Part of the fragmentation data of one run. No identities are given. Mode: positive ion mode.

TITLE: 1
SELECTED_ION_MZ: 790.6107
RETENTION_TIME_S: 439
71.088  5
85.104  9
87.047  4
89.063  48
99.119  5
111.120  4
113.136  8
117.096  8
125.137  4
127.152  9
131.074  7
133.090  100
134.094  7
141.169  3
161.122  4
175.103  5
177.118  61
178.119  6
183.216  15
184.221  4
221.145  13
227.245  6
265.173  7
271.271  10
272.274  3
283.186  3
309.200  4
315.300  7
327.210  3
353.228  3
477.260  5
591.374  5
773.582  26
774.588  14
775.595  4
790.610  75

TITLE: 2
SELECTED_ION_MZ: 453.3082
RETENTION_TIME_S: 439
71.089  3
73.031  2
85.105  4
87.047  2
89.063  11
133.070  3
133.091  12
144.083  2
147.043  2
149.066  3
151.079  4
161.066  2
163.031  3
177.117  7
183.081  3
205.056  4
207.062  3
223.067  8
233.074  5
251.064  8
251.082  7
277.103  4
289.172  5
303.125  2
375.209  3
419.241  2
428.286  6
450.298  51
450.797  43
451.301  11
451.801  4
453.307  100

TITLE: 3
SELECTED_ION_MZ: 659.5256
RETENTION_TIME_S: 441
71.088  3
85.104  11
87.047  4
89.062  46
90.065  2
97.103  3
99.119  7
111.119  5
113.134  8
117.093  5
125.137  2
127.152  6
131.072  3
133.089  100
134.092  5
161.121  2
175.099  3
177.116  52
178.120  5
183.216  10
221.143  13
227.242  4
239.154  3
265.168  5
271.269  8
283.181  3
309.198  3
315.296  8
327.210  3
371.236  2
415.262  3
459.287  11
641.494  24
642.498  10
643.505  2
659.525  12

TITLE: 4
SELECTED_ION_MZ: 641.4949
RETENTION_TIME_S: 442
71.088  6
85.104  14
87.046  6
89.062  54
90.064  3
99.120  4
111.119  6
113.136  7
117.094  6
127.151  5
131.071  4
133.089  100
134.092  7
141.167  3
177.115  50
178.121  4
183.215  11
221.141  7
227.240  4
265.170  4
271.269  4
315.296  3
362.239  3
384.258  4
406.264  3
406.773  3
415.261  4
459.288  5
469.270  4
472.307  5
607.365  4
638.393  3
638.434  3
639.419  9
639.886  4
641.491  3

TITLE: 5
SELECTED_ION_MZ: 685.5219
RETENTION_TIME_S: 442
71.088  3
85.104  17
87.047  6
89.062  45
90.065  3
99.119  4
111.117  3
113.134  7
117.095  10
127.151  9
131.073  4
133.089  100
134.092  6
141.166  4
161.121  4
175.102  3
177.116  40
178.120  4
183.215  14
221.144  8
227.242  5
265.171  5
271.271  2
315.294  3
355.286  2
371.231  2
384.252  3
459.289  3
503.314  5
513.305  3
636.418  3
651.387  4
682.459  4
683.434  9
683.923  3
685.524  4

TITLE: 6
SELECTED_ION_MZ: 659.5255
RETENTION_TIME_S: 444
71.088  4
85.104  11
87.047  3
89.062  45
90.066  4
99.120  4
111.120  3
113.135  10
117.093  5
127.151  7
131.073  3
133.089  100
134.092  7
141.168  4
161.122  2
175.100  3
177.116  46
178.120  4
183.215  16
184.220  4
221.142  12
227.243  4
239.155  2
265.170  4
271.269  6
309.196  3
315.295  8
327.206  3
371.237  3
415.263  3
459.289  12
460.294  3
641.496  25
642.501  11
643.503  3
659.527  11

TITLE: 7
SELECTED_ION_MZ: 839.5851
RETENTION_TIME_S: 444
89.062  1
133.089  1
177.116  1
835.631  1
836.637  1
839.586  100

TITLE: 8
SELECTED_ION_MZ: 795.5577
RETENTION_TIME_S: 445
89.062  1
133.089  1
177.116  1
792.611  1
795.559  100

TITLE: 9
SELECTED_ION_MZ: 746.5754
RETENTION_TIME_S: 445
71.088  3
85.103  7
87.047  5
89.062  43
90.066  2
99.119  4
111.120  3
113.135  8
117.094  10
127.151  9
131.073  5
133.089  100
134.092  8
141.167  6
161.121  4
175.100  4
177.116  53
178.119  5
183.214  19
184.218  2
219.127  2
221.143  14
227.242  7
265.169  6
271.269  12
272.271  3
309.198  5
315.295  11
316.299  2
353.224  3
397.249  2
547.341  8
729.548  25
730.550  11
731.558  3
746.576  56

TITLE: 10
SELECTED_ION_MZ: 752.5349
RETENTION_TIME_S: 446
751.531  100
752.535  38

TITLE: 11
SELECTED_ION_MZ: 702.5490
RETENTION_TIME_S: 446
71.088  5
85.103  10
87.047  4
89.062  48
99.120  7
107.073  2
111.120  4
113.135  7
117.093  8
127.151  8
131.073  4
133.089  100
134.093  7
135.104  2
141.167  3
161.121  3
175.100  4
177.116  50
178.120  4
183.215  16
184.218  2
221.142  13
227.242  6
265.170  5
271.269  9
283.179  3
309.198  4
315.295  9
316.296  2
353.226  2
384.251  2
459.290  2
503.315  8
685.523  26
686.527  8
702.551  41

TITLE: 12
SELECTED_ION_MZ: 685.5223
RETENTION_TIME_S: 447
71.088  5
73.068  2
85.104  14
87.047  5
89.062  62
90.065  3
99.119  5
111.119  3
113.135  8
117.095  8
127.151  9
131.072  4
133.089  100
134.092  8
141.166  3
161.120  3
175.101  4
177.116  46
178.120  4
183.215  14
184.220  2
221.142  10
227.242  5
265.173  3
271.269  6
309.200  2
315.296  4
340.225  2
362.243  6
362.743  3
384.255  3
406.270  3
503.313  2
651.390  5
682.451  2
685.524  3

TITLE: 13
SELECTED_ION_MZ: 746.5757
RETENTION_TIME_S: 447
71.088  4
85.103  10
87.046  4
89.062  44
99.120  5
111.118  3
113.135  6
117.094  6
125.134  2
127.151  7
131.073  5
133.089  100
134.093  7
141.166  4
161.121  4
175.101  7
177.116  52
178.120  5
183.215  21
184.218  4
221.143  13
227.242  8
265.171  7
271.268  11
272.272  2
283.180  3
309.198  3
315.297  7
327.206  3
353.223  3
547.343  7
635.422  2
729.549  23
730.553  10
731.556  3
746.575  50

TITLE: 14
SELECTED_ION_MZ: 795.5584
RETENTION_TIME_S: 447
89.063  1
133.089  1
679.437  1
795.559  100

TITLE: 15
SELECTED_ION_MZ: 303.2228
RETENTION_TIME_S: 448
71.015  28
72.021  2
89.026  100
90.029  4
99.010  7
107.038  2
117.022  2
145.089  17
146.092  2
149.052  1
150.987  1
155.074  3
159.143  1
167.062  2
179.003  2
205.021  2
223.030  1
249.046  2
293.074  2

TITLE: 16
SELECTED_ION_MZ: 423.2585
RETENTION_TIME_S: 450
106.992  1
134.987  10
152.998  44
154.002  1
162.983  33
163.986  2
171.009  1
180.993  100
181.997  5
182.998  1
199.004  16
237.057  5
255.068  2
311.132  2

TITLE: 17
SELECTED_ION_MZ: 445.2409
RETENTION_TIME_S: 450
177.032  2
179.071  7
259.039  7
287.107  2
315.103  8
316.108  1
333.114  5
343.171  2
345.187  1
371.167  2
389.178  12
390.180  2
443.343  100
445.241  25

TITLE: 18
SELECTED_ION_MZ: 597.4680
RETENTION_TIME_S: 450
71.088  5
85.103  16
87.047  6
89.062  68
90.065  4
99.119  5
107.072  3
113.134  5
117.094  8
127.150  7
131.073  4
133.089  100
134.092  8
141.167  4
177.116  46
178.120  5
183.215  14
221.143  7
227.243  3
246.009  4
274.041  3
302.075  6
318.213  4
318.714  3
330.108  5
358.135  4
371.234  3
384.253  32
384.755  12
385.252  3
386.168  4
414.200  4
415.262  5
442.233  4
548.364  3
563.336  7

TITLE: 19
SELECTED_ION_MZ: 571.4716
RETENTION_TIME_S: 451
71.088  6
85.103  13
89.062  58
90.064  3
97.104  2
99.119  5
111.119  3
113.135  7
117.094  4
127.151  7
131.073  2
133.089  100
134.092  8
141.168  4
177.116  45
178.119  4
183.214  15
184.217  3
195.127  2
221.142  9
227.242  5
239.153  3
265.170  2
271.269  7
283.182  4
315.295  5
318.211  2
327.208  5
362.240  13
362.740  4
371.235  20
372.238  4
509.415  2
553.442  24
554.442  9
571.473  2

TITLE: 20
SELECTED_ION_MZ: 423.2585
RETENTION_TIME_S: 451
106.992  1
134.987  13
152.998  50
154.002  2
162.983  37
163.986  2
171.009  1
180.993  100
181.997  4
182.998  1
199.004  16
237.057  4
255.068  1
311.131  1

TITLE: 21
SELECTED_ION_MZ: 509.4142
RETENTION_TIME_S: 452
71.088  7
85.104  25
87.046  4
89.062  86
90.066  5
97.103  4
99.120  4
107.074  6
111.119  3
113.134  5
117.092  7
127.152  3
133.089  100
134.093  6
141.168  5
161.069  3
177.116  33
183.215  10
195.128  3
205.093  4
221.144  4
271.269  3
274.187  9
283.179  4
288.903  3
296.199  80
296.700  25
297.202  5
318.211  4
327.206  7
367.091  4
385.104  3
441.162  6
442.168  3
465.389  4
475.282  10

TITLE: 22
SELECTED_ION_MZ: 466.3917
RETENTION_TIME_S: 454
71.088  13
83.087  4
85.104  27
87.044  4
89.062  91
90.066  7
107.073  4
113.134  5
117.092  3
127.151  6
133.089  100
134.093  11
141.167  3
149.061  3
151.101  6
152.997  3
161.067  4
177.091  3
177.116  26
178.119  4
180.992  8
183.214  8
195.126  9
199.001  3
205.018  4
237.059  3
239.155  5
249.044  3
252.173  9
277.101  3
283.178  9
296.198  4
387.230  3
389.262  3
399.338  3
431.250  12

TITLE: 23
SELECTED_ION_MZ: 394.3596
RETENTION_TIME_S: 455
71.088  12
85.103  26
89.062  100
90.066  6
107.071  5
113.135  7
127.151  8
133.089  97
135.122  7
148.042  5
148.058  5
151.100  25
177.117  22
195.126  83
196.135  5
230.158  15
249.047  8
251.085  5
377.338  14

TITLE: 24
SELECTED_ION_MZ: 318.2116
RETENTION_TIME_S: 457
89.025  4
100.993  5
105.037  24
106.039  6
137.014  3
139.056  7
145.020  3
145.089  3
149.062  41
150.066  41
151.066  4
161.068  20
163.030  11
181.042  14
183.083  24
189.045  16
204.088  3
205.094  20
207.058  43
208.061  4
225.070  10
227.106  15
233.074  30
251.085  50
252.089  4
274.179  4
277.101  29
295.109  3
296.199  12
296.697  5
301.218  3
303.121  3
318.212  100

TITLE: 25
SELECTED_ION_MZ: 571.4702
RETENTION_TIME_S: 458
71.088  5
85.104  13
87.047  4
89.062  58
90.066  4
97.102  2
99.119  5
113.135  5
117.093  4
125.135  2
127.150  6
131.073  2
133.088  100
134.092  7
141.166  4
163.080  3
177.115  45
178.119  4
183.215  18
184.218  2
195.126  2
221.142  9
227.241  4
239.153  4
265.169  2
271.269  8
283.180  3
315.294  5
327.205  6
337.110  3
371.233  26
372.238  5
553.441  17
554.444  7
555.450  2
571.467  3

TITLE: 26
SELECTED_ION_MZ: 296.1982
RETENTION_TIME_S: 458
95.088  6
105.034  10
119.004  10
139.054  11
145.019  12
148.059  15
160.062  6
161.068  55
163.031  30
181.042  19
183.082  45
189.047  24
197.016  14
205.095  59
207.059  67
215.025  7
225.070  12
233.073  42
251.084  78
252.089  10
274.187  12
275.192  6
277.100  46
278.098  7
296.198  100

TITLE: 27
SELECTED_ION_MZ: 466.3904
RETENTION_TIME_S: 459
71.088  5
85.103  21
87.048  2
89.062  100
90.065  5
99.119  3
105.036  3
107.070  2
111.120  3
113.132  3
117.093  2
127.152  2
133.089  76
134.092  5
151.102  2
161.066  2
177.115  22
180.994  3
183.215  3
195.126  5
196.131  2
230.158  1
239.151  5
252.170  3
283.182  10
321.131  2
389.266  3
431.251  4
463.309  1

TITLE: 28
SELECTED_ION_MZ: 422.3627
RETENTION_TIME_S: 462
71.086  4
85.105  2
89.061  24
90.066  2
106.992  2
133.089  24
134.089  3
134.988  11
149.060  2
151.097  2
152.998  45
162.982  41
163.986  2
177.115  5
179.004  3
180.993  100
181.995  5
195.123  2
199.003  15
205.018  4
237.056  7
239.153  7
240.154  2
255.068  2
361.215  2
387.220  3

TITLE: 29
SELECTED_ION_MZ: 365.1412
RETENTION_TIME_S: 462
105.035  6
142.942  6
161.066  8
181.043  5
189.049  6
233.074  6
243.104  8
251.079  11
362.241  7
362.744  18
365.140  100

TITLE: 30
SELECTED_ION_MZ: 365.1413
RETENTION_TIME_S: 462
105.035  8
207.060  6
243.103  7
251.085  11
277.101  5
362.240  5
365.141  100

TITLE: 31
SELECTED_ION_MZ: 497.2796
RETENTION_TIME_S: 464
89.062  2
105.034  1
131.975  1
133.090  3
177.116  1
239.150  1
261.112  1
283.178  1
293.138  2
295.157  1
315.203  1
321.131  1
339.145  1
367.143  2
367.213  2
385.149  1
386.153  1
395.162  1
395.209  5
396.222  1
423.209  1
437.257  1
441.216  16
441.325  1
442.218  2
494.574  3
495.337  1
495.575  1
497.279  100

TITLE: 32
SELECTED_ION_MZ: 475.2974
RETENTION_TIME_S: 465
89.063  3
113.025  5
119.085  3
123.010  30
125.025  4
141.021  100
142.025  6
143.030  4
151.005  8
151.039  2
155.110  3
159.032  91
160.036  3
169.016  93
170.019  12
179.002  3
187.027  100
188.031  10
197.012  12
197.083  3
198.014  3
215.023  27
216.025  3
225.080  6
233.037  3
243.087  10
271.088  4
271.159  3
472.340  5
473.313  3
473.356  3

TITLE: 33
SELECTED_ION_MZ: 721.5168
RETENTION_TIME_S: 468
133.089  1
149.060  1
718.451  1
719.445  1
721.517  100

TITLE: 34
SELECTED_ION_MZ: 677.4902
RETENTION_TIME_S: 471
243.104  1
337.110  51
338.113  8
339.116  1
365.142  100
366.145  21
367.147  1
675.484  1
677.491  99

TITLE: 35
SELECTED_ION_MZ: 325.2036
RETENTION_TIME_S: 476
105.034  3
184.208  5
186.225  100
187.229  13
197.015  3
215.026  4
325.201  17

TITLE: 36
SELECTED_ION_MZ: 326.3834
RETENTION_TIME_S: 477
105.035  1
133.105  1
184.210  3
186.181  1
186.224  22
187.229  4
215.022  1
326.383  100

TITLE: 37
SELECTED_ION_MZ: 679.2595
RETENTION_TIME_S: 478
337.109  47
338.114  10
339.115  1
365.141  100
366.145  19
367.148  3
677.491  51

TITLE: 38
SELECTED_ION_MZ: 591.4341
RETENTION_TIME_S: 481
81.072  1
157.105  1
393.361  2
411.368  100
412.371  32
413.377  4
429.378  4
589.342  1
589.436  36
591.439  3

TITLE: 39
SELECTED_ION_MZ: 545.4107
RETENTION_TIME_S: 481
85.103  1
149.061  1
233.079  1
337.109  8
338.116  1
543.389  1
545.409  100

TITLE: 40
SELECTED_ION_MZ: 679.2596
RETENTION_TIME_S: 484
337.109  51
338.113  12
365.141  100
366.145  22
367.144  4
677.490  22

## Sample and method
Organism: Homo sapiens
Acquired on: maXis
Preparation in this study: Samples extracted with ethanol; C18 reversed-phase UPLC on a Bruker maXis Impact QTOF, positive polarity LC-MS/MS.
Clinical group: healthy late preterm infant
Material: oral cavity swab
Method: C18 RP-UPLC maXis Impact positive mode
